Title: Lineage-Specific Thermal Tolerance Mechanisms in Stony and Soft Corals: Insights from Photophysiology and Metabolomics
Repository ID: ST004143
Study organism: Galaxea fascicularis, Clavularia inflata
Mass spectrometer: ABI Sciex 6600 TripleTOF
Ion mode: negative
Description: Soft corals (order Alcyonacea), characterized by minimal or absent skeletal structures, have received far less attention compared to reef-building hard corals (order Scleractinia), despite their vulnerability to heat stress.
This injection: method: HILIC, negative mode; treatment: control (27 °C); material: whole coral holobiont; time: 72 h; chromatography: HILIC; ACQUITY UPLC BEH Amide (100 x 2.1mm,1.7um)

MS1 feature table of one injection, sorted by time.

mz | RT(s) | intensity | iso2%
317.9428 | 29 | 5.2e3 | -
319.9406 | 29 | 5.1e3 | -
495.2763 | 29 | 4.9e3 | -
280.2542 | 29 | 4.8e3 | -
263.0940 | 29 | 4.7e3 | -
221.0845 | 29 | 4.6e3 | -
287.0976 | 29 | 4.6e3 | -
367.1765 | 29 | 3.4e3 | -
277.1108 | 29 | 3.3e3 | -
365.9282 | 29 | 3.2e3 | -
509.2939 | 29 | 3.1e3 | -
240.0326 | 29 | 2.0e4 | -
743.5262 | 29 | 1.7e4 | -
236.0959 | 29 | 1.4e4 | -
335.1676 | 29 | 1.2e4 | -
438.8050 | 29 | 3.5e3 | -
214.9342 | 30 | 2.7e4 | -
216.9322 | 30 | 2.6e4 | -
727.4715 | 30 | 2.0e4 | -
321.1501 | 30 | 1.9e4 | -
215.0190 | 30 | 8.5e3 | -
289.0859 | 30 | 4.7e3 | -
413.0304 | 31 | 2.7e4 | -
239.0947 | 31 | 2.6e4 | -
700.4472 | 31 | 2.1e4 | -
572.1154 | 31 | 2.1e4 | -
725.4598 | 31 | 9.4e3 | -
741.4939 | 31 | 6.8e3 | -
223.0632 | 31 | 2.9e3 | -
810.5677 | 31 | 1.7e4 | -
598.4064 | 31 | 1.2e4 | -
257.0555 | 31 | 1.2e4 | -
346.7722 | 31 | 1.1e4 | -
99.9254 | 31 | 8.7e3 | -
250.1436 | 31 | 7.0e3 | -
340.1635 | 31 | 6.8e3 | -
76.9698 | 31 | 4.5e3 | -
96.9599 | 32 | 1.3e4 | -
100.9331 | 32 | 1.1e4 | -
1018.5492 | 33 | 2.8e4 | -
775.5532 | 33 | 2.6e4 | -
653.2984 | 33 | 1.3e4 | -
196.9755 | 33 | 9.5e3 | -
233.1540 | 33 | 5.6e3 | -
745.5103 | 33 | 2.3e4 | -
1020.5568 | 33 | 1.2e4 | -
110.9755 | 34 | 2.7e4 | -
478.2830 | 34 | 2.2e4 | -
180.0321 | 34 | 2.1e4 | -
287.1117 | 34 | 2.0e4 | -
732.5010 | 34 | 1.5e4 | -
736.5008 | 35 | 2.8e4 | -
708.4832 | 35 | 2.8e4 | -
322.1636 | 35 | 2.7e4 | -
764.5307 | 35 | 2.5e4 | -
710.4963 | 35 | 2.4e4 | -
714.5285 | 35 | 2.4e4 | -
811.5837 | 35 | 2.0e4 | -
652.4206 | 35 | 1.9e4 | -
147.0292 | 35 | 1.9e4 | -
712.5090 | 35 | 1.2e4 | -
254.4271 | 36 | 2.7e4 | -
762.5187 | 37 | 2.2e4 | -
737.5279 | 38 | 2.8e4 | -
309.2047 | 38 | 2.5e4 | -
237.1121 | 38 | 2.3e4 | -
377.2285 | 39 | 1.9e4 | -
936.6386 | 39 | 8.4e3 | -
623.3388 | 39 | 6.2e3 | -
878.6154 | 40 | 1.4e4 | -
894.6107 | 40 | 1.2e4 | -
848.5986 | 40 | 9.6e3 | -
551.3364 | 40 | 9.3e3 | -
485.2715 | 40 | 9.3e3 | -
549.3220 | 40 | 8.7e3 | -
650.4407 | 40 | 6.5e3 | -
893.6058 | 40 | 5.8e3 | -
487.2877 | 40 | 4.1e3 | -
870.6103 | 40 | 2.8e4 | -
846.6017 | 40 | 2.7e4 | -
991.5558 | 40 | 2.6e4 | -
955.5367 | 40 | 1.9e4 | -
655.4778 | 40 | 1.9e4 | -
933.5504 | 40 | 1.8e4 | -
882.6502 | 40 | 1.7e4 | -
896.6312 | 40 | 1.6e4 | 35
913.5755 | 40 | 1.5e4 | -
993.5463 | 40 | 1.5e4 | -
730.4634 | 40 | 1.4e4 | -
994.5366 | 40 | 1.1e4 | -
822.5601 | 40 | 1.1e4 | -
873.6341 | 40 | 1.0e4 | -
669.4922 | 40 | 1.0e4 | -
1020.5529 | 40 | 9.8e3 | -
929.5239 | 40 | 8.8e3 | -
1015.5578 | 40 | 8.6e3 | -
969.5644 | 40 | 8.3e3 | -
784.5451 | 40 | 8.1e3 | -
278.2466 | 40 | 7.4e3 | -
863.6062 | 40 | 6.0e3 | -
620.4262 | 40 | 6.0e3 | -
563.3183 | 40 | 5.8e3 | -
111.0081 | 40 | 4.8e3 | -
664.4533 | 40 | 4.6e3 | -
885.6236 | 40 | 4.1e3 | -
890.5846 | 40 | 4.1e3 | -
716.4453 | 40 | 2.9e3 | -
780.5826 | 41 | 2.8e4 | -
681.4795 | 41 | 2.4e4 | -
796.6216 | 41 | 2.3e4 | -
796.5457 | 41 | 2.2e4 | -
745.4819 | 41 | 2.2e4 | -
707.4965 | 41 | 2.0e4 | -
792.5584 | 41 | 1.9e4 | -
738.5096 | 41 | 1.8e4 | -
679.4649 | 41 | 1.8e4 | -
909.5470 | 41 | 1.6e4 | -
806.5686 | 41 | 1.4e4 | -
880.6306 | 41 | 1.4e4 | -
777.5550 | 41 | 1.3e4 | -
709.5100 | 41 | 1.3e4 | -
763.5330 | 41 | 1.3e4 | -
253.0922 | 41 | 1.3e4 | -
644.4860 | 41 | 1.3e4 | -
789.5386 | 41 | 1.2e4 | -
705.4820 | 41 | 1.1e4 | -
835.5845 | 41 | 1.1e4 | -
740.5004 | 41 | 1.1e4 | -
735.5206 | 41 | 1.0e4 | -
872.6132 | 41 | 1.0e4 | -
836.5645 | 41 | 9.9e3 | -
739.4981 | 41 | 9.1e3 | -
911.5639 | 41 | 9.0e3 | -
534.4849 | 41 | 8.9e3 | -
771.4962 | 41 | 7.5e3 | -
690.4927 | 41 | 7.2e3 | -
308.2925 | 41 | 7.1e3 | -
523.2513 | 41 | 6.9e3 | -
755.5731 | 41 | 6.7e3 | -
683.4904 | 41 | 6.3e3 | -
538.3058 | 41 | 5.5e3 | -
378.1540 | 41 | 5.5e3 | -
699.3545 | 41 | 5.2e3 | -
600.3990 | 41 | 5.1e3 | -
646.4397 | 41 | 4.8e3 | -
696.4741 | 41 | 4.8e3 | -
822.4333 | 41 | 4.5e3 | -
630.3453 | 41 | 4.1e3 | -
720.2062 | 41 | 3.6e3 | -
554.3076 | 41 | 3.6e3 | -
589.4989 | 41 | 3.3e3 | -
673.3384 | 41 | 3.3e3 | -
515.3159 | 41 | 3.2e3 | -
552.2945 | 41 | 3.2e3 | -
83.0136 | 41 | 3.1e3 | -
651.4874 | 41 | 2.7e3 | -
336.3248 | 41 | 2.6e3 | -
712.5326 | 42 | 2.9e4 | 29
790.5443 | 42 | 2.4e4 | -
805.5530 | 42 | 1.8e4 | -
76.9698 | 42 | 1.8e4 | -
491.3179 | 42 | 1.4e4 | -
237.0866 | 42 | 1.1e4 | -
662.4631 | 42 | 1.1e4 | -
621.2662 | 42 | 1.0e4 | -
952.5473 | 42 | 8.1e3 | 33
273.0270 | 42 | 8.1e3 | -
313.1451 | 42 | 6.6e3 | -
327.1624 | 42 | 4.8e3 | -
821.5655 | 42 | 4.1e3 | -
597.4798 | 42 | 3.8e3 | -
219.1742 | 42 | 3.8e3 | -
65.9985 | 42 | 2.4e3 | -
574.2827 | 42 | 2.8e4 | 12
220.8760 | 42 | 2.7e4 | -
815.5434 | 42 | 2.0e4 | -
171.0111 | 42 | 1.8e4 | -
634.4322 | 42 | 1.6e4 | -
143.0343 | 42 | 1.6e4 | -
113.0238 | 42 | 1.6e4 | -
489.3031 | 42 | 1.2e4 | -
631.4388 | 42 | 1.1e4 | -
786.5429 | 42 | 1.1e4 | -
168.0114 | 42 | 8.8e3 | -
126.0013 | 42 | 6.3e3 | -
94.9803 | 42 | 5.3e3 | -
125.0238 | 42 | 4.8e3 | -
126.9039 | 42 | 4.3e3 | -
465.3683 | 42 | 3.9e3 | -
355.1550 | 42 | 3.7e3 | -
600.2971 | 42 | 3.3e3 | -
119.0167 | 42 | 2.7e3 | -
93.0343 | 43 | 2.2e4 | -
572.2689 | 43 | 1.9e4 | -
463.3542 | 43 | 1.5e4 | -
138.0223 | 43 | 9.2e3 | -
233.1535 | 43 | 6.5e3 | -
436.3267 | 43 | 4.7e3 | -
793.4848 | 43 | 3.6e3 | -
478.2806 | 43 | 3.4e3 | -
152.0347 | 43 | 3.0e3 | -
173.0081 | 43 | 2.9e3 | -
194.0447 | 43 | 2.9e3 | -
196.0614 | 43 | 2.6e3 | -
545.2482 | 44 | 2.0e4 | -
439.3543 | 44 | 1.6e4 | -
460.2794 | 44 | 1.6e4 | -
653.4592 | 44 | 1.3e4 | -
437.3387 | 44 | 1.1e4 | -
185.0445 | 44 | 9.3e3 | -
674.4961 | 44 | 9.2e3 | -
97.0290 | 44 | 8.5e3 | -
468.3891 | 44 | 8.2e3 | -
520.3273 | 44 | 8.1e3 | -
171.1379 | 44 | 5.8e3 | -
289.0855 | 44 | 5.1e3 | -
311.1661 | 44 | 5.0e3 | -
205.0343 | 44 | 4.2e3 | -
175.0080 | 44 | 4.0e3 | -
223.0278 | 44 | 3.8e3 | -
141.0181 | 44 | 3.6e3 | -
236.0193 | 44 | 3.3e3 | -
267.1461 | 44 | 3.3e3 | -
1096.8252 | 44 | 3.2e3 | -
240.0500 | 44 | 3.1e3 | -
166.0508 | 44 | 2.9e3 | -
432.2484 | 44 | 2.8e4 | -
286.9887 | 44 | 2.0e4 | -
383.2921 | 44 | 1.9e4 | -
161.0445 | 44 | 1.3e4 | -
524.2731 | 44 | 1.3e4 | -
157.1225 | 44 | 1.2e4 | -
230.0113 | 44 | 1.0e4 | -
95.9519 | 44 | 9.4e3 | -
147.0291 | 44 | 8.4e3 | -
341.1408 | 44 | 4.3e3 | -
1098.8406 | 44 | 4.0e3 | -
143.1072 | 44 | 3.8e3 | -
558.2962 | 44 | 3.3e3 | -
220.1452 | 44 | 3.2e3 | -
150.0558 | 44 | 3.0e3 | -
117.9283 | 44 | 2.9e3 | -
805.4575 | 44 | 2.8e3 | -
222.9908 | 44 | 2.3e3 | -
180.0319 | 44 | 2.3e3 | -
616.4177 | 45 | 2.5e4 | -
688.5112 | 45 | 1.7e4 | -
272.0764 | 45 | 1.3e4 | -
686.4988 | 45 | 1.1e4 | -
266.1501 | 45 | 1.1e4 | -
359.2918 | 45 | 8.2e3 | -
525.2746 | 45 | 7.7e3 | -
99.9251 | 45 | 7.7e3 | -
381.2763 | 45 | 6.9e3 | -
121.0292 | 45 | 4.9e3 | -
684.4812 | 45 | 4.3e3 | -
377.2335 | 45 | 3.0e3 | -
239.0606 | 45 | 2.7e3 | -
579.4050 | 45 | 2.6e3 | -
119.9754 | 45 | 2.4e3 | -
241.0012 | 46 | 2.8e4 | -
210.0219 | 46 | 1.5e4 | -
291.1629 | 46 | 1.3e4 | -
355.2624 | 46 | 1.2e4 | -
284.9908 | 46 | 1.2e4 | -
449.2895 | 46 | 6.4e3 | -
339.3236 | 46 | 4.3e3 | -
212.0575 | 46 | 2.9e3 | -
330.2154 | 46 | 2.5e4 | -
357.2775 | 46 | 2.4e4 | -
337.3094 | 46 | 1.9e4 | -
335.2892 | 46 | 1.6e4 | -
287.2728 | 46 | 1.4e4 | -
304.1565 | 46 | 9.9e3 | -
302.1407 | 46 | 8.5e3 | -
274.0382 | 46 | 8.5e3 | -
607.4248 | 46 | 3.2e3 | -
325.3098 | 46 | 2.0e3 | -
274.0016 | 47 | 1.4e4 | -
293.2456 | 47 | 1.2e4 | -
355.0701 | 47 | 1.1e4 | -
474.2590 | 47 | 9.6e3 | -
256.9955 | 47 | 7.9e3 | -
269.0843 | 47 | 6.6e3 | -
416.2392 | 47 | 5.1e3 | -
502.2863 | 47 | 3.6e3 | -
183.0042 | 47 | 2.5e3 | -
96.9596 | 47 | 2.4e3 | -
199.0595 | 47 | 2.1e3 | -
205.1947 | 48 | 1.3e4 | -
315.2310 | 48 | 9.5e3 | -
304.0605 | 48 | 6.6e3 | -
629.4512 | 48 | 5.0e3 | -
280.9957 | 48 | 1.9e3 | -
300.2637 | 48 | 1.7e4 | -
278.1409 | 48 | 1.7e4 | -
229.1965 | 48 | 1.3e4 | -
203.1810 | 48 | 1.1e4 | -
385.1575 | 48 | 9.3e3 | -
326.1981 | 48 | 8.6e3 | -
280.3590 | 48 | 6.6e3 | -
359.1733 | 48 | 3.9e3 | -
269.2470 | 49 | 8.0e3 | -
229.0368 | 49 | 5.5e3 | -
368.0146 | 49 | 3.8e3 | -
350.0075 | 49 | 2.5e3 | -
241.2161 | 49 | 2.8e4 | -
377.2672 | 49 | 2.4e4 | -
252.4174 | 49 | 2.1e4 | -
392.1442 | 49 | 2.1e4 | -
254.4265 | 49 | 1.5e4 | -
267.2331 | 49 | 1.1e4 | -
849.4972 | 49 | 8.8e3 | -
329.1406 | 49 | 7.4e3 | -
617.2316 | 49 | 5.4e3 | -
876.5506 | 49 | 3.7e3 | -
198.0393 | 49 | 3.4e3 | -
415.1725 | 49 | 2.9e3 | -
257.0657 | 49 | 2.8e3 | -
233.0498 | 49 | 1.8e3 | -
901.4397 | 50 | 2.6e4 | -
462.2974 | 50 | 1.3e4 | -
793.4738 | 50 | 1.2e4 | -
208.0245 | 50 | 1.0e4 | -
434.2650 | 50 | 5.4e3 | -
79.3612 | 50 | 4.2e3 | -
336.9833 | 50 | 2.4e3 | -
662.4669 | 50 | 1.7e3 | -
511.2874 | 51 | 2.3e4 | -
881.4543 | 51 | 1.9e4 | -
537.3034 | 51 | 1.7e4 | -
854.5041 | 51 | 1.3e4 | -
859.4962 | 51 | 1.0e4 | -
185.0116 | 51 | 9.1e3 | -
344.1589 | 51 | 8.3e3 | -
234.1238 | 51 | 3.0e3 | -
366.1936 | 51 | 1.8e3 | -
475.0578 | 51 | 1.7e3 | -
232.0454 | 51 | 2.3e4 | -
347.2217 | 51 | 2.1e4 | -
804.4347 | 51 | 2.0e4 | -
821.3764 | 51 | 1.7e4 | -
216.0503 | 51 | 1.7e4 | -
129.0188 | 51 | 9.1e3 | -
481.0250 | 51 | 6.9e3 | -
745.4874 | 51 | 6.0e3 | -
204.0502 | 51 | 5.4e3 | -
273.2203 | 51 | 5.4e3 | -
175.0234 | 51 | 5.2e3 | -
297.2216 | 51 | 5.0e3 | -
271.2049 | 51 | 5.0e3 | -
159.0291 | 51 | 4.9e3 | -
295.9610 | 51 | 4.6e3 | -
293.9597 | 51 | 4.5e3 | -
820.4828 | 51 | 4.3e3 | -
130.0144 | 51 | 4.2e3 | -
746.5066 | 51 | 3.9e3 | -
861.4819 | 51 | 3.9e3 | -
184.0239 | 51 | 3.8e3 | -
495.0218 | 51 | 3.4e3 | -
440.0082 | 51 | 2.8e3 | -
72.9930 | 51 | 2.7e3 | -
250.0727 | 51 | 2.3e3 | -
377.2261 | 51 | 1.7e3 | -
332.1612 | 51 | 1.7e3 | -
273.1850 | 52 | 2.6e4 | -
240.0505 | 52 | 2.6e4 | -
779.4224 | 52 | 2.4e4 | -
456.0752 | 52 | 1.5e4 | -
113.0239 | 52 | 1.5e4 | -
397.1326 | 52 | 7.4e3 | -
338.0045 | 52 | 6.9e3 | -
336.0066 | 52 | 6.7e3 | -
479.0270 | 52 | 6.5e3 | -
879.5413 | 52 | 4.4e3 | -
220.0463 | 52 | 3.4e3 | -
214.0352 | 52 | 3.0e3 | -
140.9860 | 52 | 2.0e3 | -
778.5389 | 53 | 1.8e4 | -
458.0713 | 53 | 1.3e4 | -
794.4580 | 53 | 9.0e3 | -
792.4587 | 53 | 8.8e3 | -
776.5166 | 53 | 7.1e3 | -
479.2157 | 53 | 7.1e3 | -
477.2196 | 53 | 5.8e3 | -
399.1327 | 53 | 5.5e3 | -
497.0202 | 53 | 4.7e3 | -
888.5353 | 53 | 4.0e3 | -
81.3646 | 53 | 3.9e3 | -
241.7671 | 53 | 3.7e3 | -
790.5320 | 53 | 3.2e3 | -
499.0127 | 53 | 3.2e3 | -
180.8412 | 53 | 2.3e4 | -
178.8434 | 53 | 2.0e4 | -
293.1755 | 53 | 1.1e4 | -
497.9993 | 53 | 5.3e3 | -
325.9861 | 53 | 2.9e3 | -
79.3428 | 53 | 2.4e3 | -
140.9181 | 53 | 2.2e3 | -
243.7647 | 54 | 9.8e3 | -
